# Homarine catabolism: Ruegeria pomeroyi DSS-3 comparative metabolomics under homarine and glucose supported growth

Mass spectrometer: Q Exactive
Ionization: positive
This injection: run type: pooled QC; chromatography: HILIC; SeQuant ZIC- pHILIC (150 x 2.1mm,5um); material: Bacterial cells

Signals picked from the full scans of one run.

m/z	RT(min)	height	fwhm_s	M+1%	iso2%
666.1209	11.30	2.2e4	7	-	-
377.0558	11.30	2.2e4	8	-	-
280.0921	11.32	3.1e4	12	-	-
198.1279	11.32	1.7e4	9	-	-
156.1385	11.32	1.5e4	4	-	-
281.0298	11.32	1.4e4	5	-	-
190.0710	11.33	9.1e4	12	-	-
141.0508	11.33	4.1e4	18	-	-
249.0157	11.33	2.3e4	6	-	-
182.1308	11.33	2.3e4	15	-	-
387.9712	11.33	2.3e4	5	-	-
136.0216	11.33	1.9e4	12	-	-
186.1853	11.33	1.6e4	7	-	-
84.9118	11.33	1.6e4	6	-	-
164.1361	11.33	1.4e4	6	-	-
120.0779	11.33	1.4e4	4	-	-
212.0529	11.35	1.1e5	10	-	-
214.0062	11.35	9.4e4	17	-	-
339.2643	11.35	3.1e4	6	-	-
110.0604	11.35	1.7e4	9	-	-
137.1155	11.37	2.8e4	19	-	-
228.2322	11.37	2.0e4	10	-	-
126.0915	11.37	1.5e4	20	-	-
138.0883	11.38	1.1e5	51	-	-
217.1073	11.38	3.0e4	8	-	-
233.0383	11.38	2.0e4	7	-	-
129.1387	11.38	1.8e4	12	-	-
115.0869	11.38	1.6e4	11	-	-
221.1131	11.40	8.1e4	11	-	-
229.1991	11.40	3.8e4	59	-	-
132.1020	11.40	3.0e4	18	-	-
125.1075	11.40	2.6e4	15	-	-
79.0423	11.40	1.9e4	6	-	-
60.0674	11.41	4.2e4	23	-	-
111.0920	11.41	2.8e4	10	-	-
174.0136	11.41	2.2e4	6	-	-
383.0411	11.43	1.1e5	26	-	-
94.0656	11.43	7.5e4	74	-	-
161.0961	11.43	4.1e4	102	-	-
339.0649	11.44	1.2e5	25	-	-
